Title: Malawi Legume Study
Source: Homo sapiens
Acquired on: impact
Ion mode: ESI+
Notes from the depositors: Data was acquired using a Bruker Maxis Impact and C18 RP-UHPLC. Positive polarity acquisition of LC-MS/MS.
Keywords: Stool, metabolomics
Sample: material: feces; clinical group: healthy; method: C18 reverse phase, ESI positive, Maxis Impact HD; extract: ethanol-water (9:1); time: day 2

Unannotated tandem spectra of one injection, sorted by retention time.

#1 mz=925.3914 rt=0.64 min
138.0557/19
168.0667/34
204.0875/100
205.0879/18
228.1343/14
281.1662/12
366.1443/16
524.6669/12
922.0272/35
923.0249/25

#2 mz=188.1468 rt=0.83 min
84.9586/22
114.9692/32
118.9441/32
128.1024/66
145.1329/100
150.0355/29
152.0594/27
177.0463/29
181.9510/40
188.1429/69

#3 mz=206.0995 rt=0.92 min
118.0652/12
132.0801/6
143.0719/6
144.0799/10
146.0600/41
147.0636/5
159.0939/8
170.0571/4
188.0700/100
189.0728/11

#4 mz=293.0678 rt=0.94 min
120.0795/10
121.0662/26
138.0269/16
165.0526/12
180.0434/11
193.0160/26
202.0395/100
211.0307/11
257.0322/20
293.0674/11

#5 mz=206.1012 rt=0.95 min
118.0646/12
132.0796/5
143.0733/4
144.0809/10
146.0593/38
147.0627/4
159.0917/9
170.0597/3
188.0704/100
189.0742/11

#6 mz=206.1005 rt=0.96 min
118.0648/9
132.0808/5
143.0730/3
144.0800/8
146.0599/27
147.0632/3
159.0914/7
170.0600/5
188.0705/100
189.0738/15

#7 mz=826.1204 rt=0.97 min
188.0694/23
205.0710/5
205.0974/45
415.9733/3
477.9898/5
540.0034/5
558.0041/3
622.0298/100
623.0332/16
644.0187/4

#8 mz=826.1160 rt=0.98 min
188.0705/25
189.0722/3
205.0959/33
206.0992/6
477.9854/5
540.0023/5
621.9551/4
622.0293/100
623.0268/15
644.0148/4

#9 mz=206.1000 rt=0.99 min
118.0647/10
132.0803/5
143.0725/3
144.0805/9
146.0597/25
147.0624/2
159.0918/7
170.0599/4
188.0706/100
189.0744/13

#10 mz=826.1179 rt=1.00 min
118.0626/3
146.0613/6
188.0699/20
205.0963/27
455.9895/4
475.9971/5
477.9878/3
540.0031/5
622.0292/100
623.0294/11

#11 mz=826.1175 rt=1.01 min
144.0867/3
146.0614/5
188.0700/25
205.0968/24
290.9273/3
508.0086/3
540.0019/6
621.9625/7
622.0286/100
623.0374/19

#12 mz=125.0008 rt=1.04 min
84.9583/100
102.9687/5
107.0226/10
120.0377/13
120.9807/7

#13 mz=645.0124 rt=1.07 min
266.1251/49
337.0447/54
433.5300/61
444.1171/53
509.5477/49
533.2469/61
533.5785/56
535.3823/59
580.1664/54
645.0200/100

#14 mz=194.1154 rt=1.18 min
122.0645/4
135.0435/10
141.9726/5
152.0323/5
154.9506/5
158.9951/7
165.0681/7
174.0347/7
180.0015/7
194.1168/100

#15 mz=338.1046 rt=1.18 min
127.0006/11
133.1013/14
140.9960/16
176.9617/11
245.9272/21
254.0388/23
303.0499/11
313.2140/14
336.0582/12
338.1089/100

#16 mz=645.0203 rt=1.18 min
406.6731/46
407.0173/52
441.9721/48
452.8637/51
483.8627/43
547.6624/46
599.4422/45
604.8591/43
622.0583/65
645.0154/100

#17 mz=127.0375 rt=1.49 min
84.9605/56
85.9629/7
86.9641/6
102.9649/8
104.9665/7
108.0386/5
109.0251/8
112.9743/12
122.9970/11
127.0388/100

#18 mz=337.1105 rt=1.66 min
87.0962/40
158.0515/49
162.0517/32
162.9985/33
204.0891/37
247.0212/33
312.0017/35
315.9168/49
330.9201/39
331.2178/100

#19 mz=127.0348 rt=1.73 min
84.9589/43
100.0729/5
102.9697/10
109.0212/7
115.0242/7
120.9811/9
127.0387/100

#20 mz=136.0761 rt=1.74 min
105.0306/14
136.0767/100

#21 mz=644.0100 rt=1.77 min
125.0210/8
126.0561/8
306.0113/7
341.0962/8
369.9804/10
405.7411/8
467.0186/8
597.2458/7
631.7004/8
644.0092/100

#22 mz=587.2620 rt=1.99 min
126.0549/42
138.0557/17
144.0646/31
186.0747/47
204.0874/100
231.0931/17
344.1861/15
366.1423/25
459.2474/29
512.1998/13

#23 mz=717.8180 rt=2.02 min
126.0568/23
138.0547/86
139.0567/18
168.0608/40
186.0763/21
204.0852/96
230.1121/17
366.1359/100
367.1451/19
704.3594/22

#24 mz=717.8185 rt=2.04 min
138.0547/70
168.0657/58
169.0664/11
186.0762/15
204.0863/93
205.0886/11
366.1389/100
367.1415/19
704.3614/30
705.3685/15

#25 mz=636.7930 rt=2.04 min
126.0521/21
138.0547/32
144.0665/8
168.0685/11
186.0746/13
197.1280/8
204.0871/100
230.1148/14
261.1260/8
589.3044/8

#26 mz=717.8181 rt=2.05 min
126.0546/12
138.0556/86
144.0655/14
168.0666/66
186.0742/25
204.0883/87
366.1401/100
367.1443/17
589.2883/12
704.3511/17

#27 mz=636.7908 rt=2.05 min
126.0528/32
138.0536/34
139.0547/10
168.0651/14
186.0777/29
204.0872/100
205.0916/14
226.1189/9
261.1227/10
589.2990/10

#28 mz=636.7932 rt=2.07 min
84.0432/6
126.0568/18
138.0557/22
144.0634/7
168.0648/9
169.0693/9
186.0757/11
204.0875/100
205.0903/10
261.1278/7

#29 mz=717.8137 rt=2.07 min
126.0524/36
138.0548/100
168.0665/22
186.0759/44
204.0846/56
205.0903/21
366.1405/83
589.2947/17
590.2957/14
704.3820/26

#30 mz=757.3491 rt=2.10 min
126.0533/20
138.0538/62
140.0668/46
168.0672/34
204.0841/69
366.0972/15
366.1383/100
367.1369/32
371.1880/16
757.3407/23

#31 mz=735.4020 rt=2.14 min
169.0972/20
195.1142/22
199.1079/14
266.1447/17
274.1421/14
289.9178/14
371.1928/61
372.1940/21
563.9928/14
735.3987/100

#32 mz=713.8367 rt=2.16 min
138.0570/48
168.0673/45
183.1458/17
204.0875/39
366.1399/100
367.1410/25
569.2270/19
581.3426/23
696.3868/39
697.4017/46

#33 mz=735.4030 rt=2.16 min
138.0542/21
144.0676/14
168.0651/18
169.0964/18
186.0792/15
266.1477/32
274.1371/23
371.1915/73
733.3269/18
735.4063/100

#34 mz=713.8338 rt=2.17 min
138.0548/69
144.0667/15
168.0667/47
204.0867/74
211.1432/14
366.1395/100
367.1457/15
630.2513/12
696.3962/27
697.3823/11

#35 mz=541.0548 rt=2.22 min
92.0486/2
108.0436/2
116.0238/2
156.0106/41
177.9830/2
219.9361/2
271.0314/100
272.0358/12
273.0339/7
299.0047/2

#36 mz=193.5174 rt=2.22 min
92.0466/39
121.0667/100
150.0541/44
150.9426/44
156.0099/46
160.9804/38
180.0858/39
181.9860/53
182.0087/54
189.9970/53

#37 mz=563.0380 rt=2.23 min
271.0322/7
292.9524/2
293.0132/100
294.0154/12
295.0125/14
311.0228/5
344.0458/2
345.0000/2
363.0161/4
500.1715/2

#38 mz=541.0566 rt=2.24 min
116.0263/4
156.0104/38
157.0167/5
164.0626/2
271.0316/100
272.0356/10
273.0284/11
289.9843/2
363.0064/3
526.2213/2

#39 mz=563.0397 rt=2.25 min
271.0294/6
290.8172/5
293.0129/100
294.0171/11
295.0086/18
344.9862/7
394.1384/6
400.6929/7
439.3253/4
441.1429/4

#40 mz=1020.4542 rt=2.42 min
155.0803/16
213.1218/100
270.1438/22
273.1345/23
301.1307/24
371.1888/29
671.3091/17
672.3151/17
874.4009/24
1020.4530/96

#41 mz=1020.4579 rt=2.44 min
159.0907/17
204.0904/30
213.1246/100
273.1382/19
371.1913/31
504.2135/15
539.2385/15
671.3307/25
874.3667/20
1020.4561/63

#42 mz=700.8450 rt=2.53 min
126.0559/29
138.0554/100
144.0629/13
168.0649/28
186.0750/30
204.0878/53
366.1376/82
444.2407/32
670.4133/28
671.4259/15

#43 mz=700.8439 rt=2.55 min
138.0549/69
168.0670/58
181.0954/27
186.0765/31
199.1077/31
204.0883/100
312.1924/29
366.1366/94
367.1441/47
444.2462/75

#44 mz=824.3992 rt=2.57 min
126.0539/49
138.0554/84
168.0656/74
186.0758/34
204.0846/89
205.0906/31
312.1911/21
366.1404/100
512.2000/45
545.2909/75

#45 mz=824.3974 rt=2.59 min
138.0535/59
168.0639/43
199.1107/18
204.0865/63
366.1407/100
367.1442/29
512.1990/57
545.2911/43
546.2939/17
771.4641/26

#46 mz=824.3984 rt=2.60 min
138.0548/39
168.0659/25
171.1119/13
186.0765/15
204.0848/100
366.1440/43
512.1922/38
545.2886/59
670.3429/18
771.4658/15

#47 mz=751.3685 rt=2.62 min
126.0547/10
138.0542/51
168.0656/38
181.0958/8
186.0756/18
199.1094/9
204.0869/62
366.1390/100
367.1418/18
545.2936/23

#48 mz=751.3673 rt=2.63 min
126.0549/12
138.0548/53
168.0659/39
186.0763/16
199.1081/9
204.0866/53
366.1392/100
367.1418/16
545.2922/26
670.3444/9

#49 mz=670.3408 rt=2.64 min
126.0552/28
138.0539/29
144.0643/12
168.0646/9
181.0962/13
186.0764/24
204.0870/100
205.0884/10
426.2332/8
545.2899/27

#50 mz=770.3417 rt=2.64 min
138.0557/50
168.0647/30
169.0667/11
366.1360/15
462.2369/20
575.3147/14
598.3574/11
639.2955/13
697.7950/13
770.3398/100

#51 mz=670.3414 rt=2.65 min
126.0529/35
138.0543/41
144.0647/18
168.0680/17
181.0984/11
186.0760/41
199.1087/10
204.0865/100
545.2946/30
546.2957/11

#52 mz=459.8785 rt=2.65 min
86.0947/84
126.0554/100
138.0552/67
139.0551/41
140.0820/42
199.1800/84
226.1032/40
322.8226/41
329.3939/40
397.1716/42

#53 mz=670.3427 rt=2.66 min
126.0530/26
138.0540/31
168.0627/19
186.0795/17
199.1078/8
204.0856/100
205.0905/12
366.1383/12
545.2935/29
546.2932/13

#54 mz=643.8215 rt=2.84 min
126.0576/18
138.0555/61
168.0660/58
186.0778/20
199.1827/22
204.0858/100
233.1481/23
330.2028/86
366.1410/69
556.3662/38

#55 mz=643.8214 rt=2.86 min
126.0553/24
138.0537/63
168.0648/42
186.0767/25
204.0874/100
330.2063/66
331.2019/19
366.1394/89
367.1409/16
556.3687/27

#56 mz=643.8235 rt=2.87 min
126.0581/33
138.0550/79
144.0657/21
168.0667/33
186.0765/17
199.1053/20
204.0878/39
227.1755/21
330.2010/49
366.1377/100

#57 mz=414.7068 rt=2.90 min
86.0943/18
116.0714/100
187.1022/16
273.0037/14
343.1688/14
343.6678/20
348.1664/17
356.9555/12
362.3726/13
397.1979/16

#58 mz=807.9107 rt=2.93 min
138.0551/32
168.0658/17
186.0742/19
199.1812/10
204.0870/26
366.1416/100
367.1479/9
509.2760/8
658.3612/12
659.3783/13

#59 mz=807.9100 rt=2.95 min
138.0540/65
168.0638/24
181.0979/16
186.0768/14
199.1129/31
204.0878/58
314.0542/14
366.1399/100
645.8447/15
658.3775/26

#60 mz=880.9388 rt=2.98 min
138.0571/51
168.0670/44
186.0737/25
204.0844/36
366.1397/100
367.1418/27
512.1498/23
512.2013/70
513.2001/20
545.2963/37

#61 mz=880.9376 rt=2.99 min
138.0542/56
168.0667/45
187.1500/16
204.0863/100
216.0938/15
366.1441/78
367.1419/19
512.2006/36
545.2923/18
658.3809/26

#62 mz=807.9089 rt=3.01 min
126.0606/17
138.0539/68
168.0647/14
181.0988/29
186.0746/25
199.1144/23
204.0872/56
366.1406/100
367.1461/17
545.2942/36

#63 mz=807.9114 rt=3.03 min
138.0552/100
168.0649/34
181.0956/12
199.1079/22
204.0865/75
227.1799/19
312.1947/14
366.1394/72
545.2916/47
727.3935/14

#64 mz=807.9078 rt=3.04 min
126.0514/31
138.0531/69
144.0663/22
168.0665/28
186.0759/15
204.0891/41
205.0797/15
366.1403/100
367.1440/29
545.2930/39

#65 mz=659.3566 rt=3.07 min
157.0623/23
200.1067/17
226.1542/22
228.0998/34
229.1510/32
268.1278/16
474.0722/20
607.5020/17
656.3684/19
659.3610/100

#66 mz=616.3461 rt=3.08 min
229.1575/99
243.9401/75
245.9376/82
247.9307/66
269.9377/57
285.9561/63
349.9662/48
540.0156/48
558.0040/56
616.3419/100

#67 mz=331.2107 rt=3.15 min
136.0701/11
150.0620/6
156.9070/7
160.9755/8
170.1049/6
211.1096/6
225.0550/10
323.7034/9
329.1946/29
331.2110/100

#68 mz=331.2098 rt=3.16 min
119.0859/6
149.0128/7
149.0319/7
149.0582/14
215.1390/7
249.8757/7
291.0062/7
314.0982/7
329.2007/22
331.2123/100

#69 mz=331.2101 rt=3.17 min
136.0718/7
149.0653/15
193.1320/13
201.0061/11
248.9429/8
254.0252/8
267.0785/10
303.0685/10
329.1969/30
331.2069/100

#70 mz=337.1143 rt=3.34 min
93.0720/73
199.0577/68
200.0336/100
213.1213/78
231.9666/83
233.0464/93
236.1451/78
281.7543/73
328.2681/71
329.7980/80

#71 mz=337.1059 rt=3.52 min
130.0686/6
147.0454/7
167.0233/6
248.1218/6
253.0978/6
275.1183/7
284.9649/6
299.0494/11
329.0074/9
337.1063/100

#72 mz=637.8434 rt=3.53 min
84.0438/21
158.0932/12
229.1551/100
230.1647/11
275.2088/12
341.2155/14
414.2322/11
485.3798/11
523.8346/14
546.3116/12

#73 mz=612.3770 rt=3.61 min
227.1840/6
255.2162/6
382.3092/24
400.3153/17
418.3334/22
436.3373/9
437.3427/10
565.4002/9
577.7154/7
612.3718/100

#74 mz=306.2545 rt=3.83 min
95.0601/11
112.0878/12
135.1197/10
256.9273/10
263.0144/13
269.0117/11
269.0509/11
282.0538/10
296.1514/11
306.2520/100

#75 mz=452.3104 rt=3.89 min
112.0840/15
157.1002/12
203.0586/11
255.1990/12
291.0661/10
329.0982/15
368.8675/10
374.3954/9
406.3072/29
452.3164/100

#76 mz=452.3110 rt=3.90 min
119.0847/10
127.0354/14
159.1155/11
187.1475/10
211.1275/10
386.0757/10
388.8899/11
406.1783/10
406.3055/19
452.3126/100

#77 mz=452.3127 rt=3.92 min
156.0779/14
248.0414/8
253.1933/7
324.0658/7
398.3098/8
406.3172/8
411.0414/8
449.9569/8
450.3116/11
452.3139/100

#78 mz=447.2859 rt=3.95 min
154.0499/15
211.1468/5
267.0663/7
339.0839/9
367.0735/6
371.2520/5
410.1251/13
428.1332/100
429.1378/28
445.1629/34

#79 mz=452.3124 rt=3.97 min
110.0707/12
156.0768/13
245.1567/6
247.1741/8
261.1775/8
338.2531/6
355.2601/23
373.2719/6
406.3147/5
452.3143/100

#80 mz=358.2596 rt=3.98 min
133.0958/8
137.1290/9
138.1348/12
154.9469/9
161.1376/9
234.9062/8
264.0612/8
328.0948/12
356.2480/44
358.2633/100

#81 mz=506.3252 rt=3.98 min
147.1160/12
183.1165/11
242.1191/9
355.2570/13
356.2724/11
362.0079/12
373.2698/10
413.2651/11
491.9061/9
506.3259/100

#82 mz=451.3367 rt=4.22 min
95.0592/8
112.0867/5
136.0871/6
139.1118/7
154.0968/37
155.0970/6
391.2981/15
392.3058/4
408.3245/7
451.3369/100

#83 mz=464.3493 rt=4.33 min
168.1247/10
213.1580/10
300.1379/11
324.2909/10
328.9275/11
354.0609/12
391.3067/10
411.2766/12
429.3006/11
464.3478/100

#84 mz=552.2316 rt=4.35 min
357.2754/10
395.2279/17
413.2386/43
431.2456/19
432.2513/23
493.1888/16
494.1952/10
511.2025/33
529.2123/100
530.2151/25

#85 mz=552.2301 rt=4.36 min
395.2267/21
396.2280/13
413.2372/51
414.2401/13
431.2478/20
493.1869/18
511.2014/45
529.2153/100
530.2137/29
531.2141/10

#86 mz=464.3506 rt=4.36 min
118.0969/5
168.1142/11
175.1542/6
253.0964/6
259.1955/5
350.1410/6
392.2968/6
445.2366/7
460.9773/5
464.3476/100

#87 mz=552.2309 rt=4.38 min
395.2251/20
413.2387/47
414.2425/18
431.2469/19
432.2552/10
449.2579/10
493.1941/26
511.2022/29
529.2159/100
530.2216/24

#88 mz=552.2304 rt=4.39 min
395.2262/20
413.2364/33
414.2462/16
431.2519/26
493.1935/33
494.1981/8
511.2038/21
512.2252/13
529.2142/100
530.2166/22

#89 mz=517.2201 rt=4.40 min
94.0717/11
142.9151/13
142.9388/100
144.9311/11
147.1192/12
177.0569/11
337.1720/11
450.9674/10
496.4006/10
517.2181/63

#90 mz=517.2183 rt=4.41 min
142.9376/100
163.1185/6
203.0773/7
269.1671/6
357.2811/8
422.1565/7
470.1127/8
482.0561/6
495.4304/7
517.2244/42

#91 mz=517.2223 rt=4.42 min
79.0517/9
142.9373/100
144.9490/9
160.9487/15
357.2860/10
373.2725/12
421.1770/11
435.2825/12
503.3306/14
517.2169/79

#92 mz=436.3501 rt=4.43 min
85.0261/10
95.0608/12
112.0854/7
218.0498/9
242.0996/6
361.0688/7
371.0070/6
419.3276/9
420.3332/10
436.3498/100

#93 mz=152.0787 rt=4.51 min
110.0362/35
117.0455/49
120.0596/25
120.9778/19
122.0463/21
124.0576/24
129.0623/100
138.0216/26
138.0685/40
141.0696/42

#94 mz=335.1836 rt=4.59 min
85.0666/7
183.8990/8
214.9863/9
216.9811/7
266.1450/8
293.0933/9
300.1396/7
314.1594/10
333.3308/9
335.1817/100

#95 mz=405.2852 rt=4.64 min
230.1307/13
248.1770/14
305.1245/15
342.2550/31
355.2624/14
370.2533/100
371.2508/53
377.1396/13
388.2633/31
405.2850/85

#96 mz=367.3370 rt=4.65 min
85.0257/57
95.0836/43
121.1027/86
147.1172/58
157.1026/53
199.1493/52
257.2276/43
317.6684/44
344.1868/57
365.3202/100

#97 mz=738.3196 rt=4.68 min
159.1240/15
223.1678/17
255.2104/23
330.9730/22
348.9745/100
367.3285/25
697.2987/61
715.3109/20
716.3106/20
733.3127/37

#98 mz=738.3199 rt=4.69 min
133.0987/23
177.0588/14
330.9652/18
348.9738/100
367.3330/28
697.2883/59
715.3043/59
716.3218/18
733.3153/20
734.3302/17

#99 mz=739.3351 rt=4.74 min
133.1032/15
136.9200/17
232.9968/16
312.9565/19
330.9657/23
348.9784/89
697.2979/100
698.3237/18
715.3090/59
733.3109/36

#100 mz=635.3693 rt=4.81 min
197.8554/9
199.0228/17
217.0295/12
255.2135/11
344.0913/11
367.1845/9
383.3266/10
459.3452/100
460.3440/29
461.3407/9
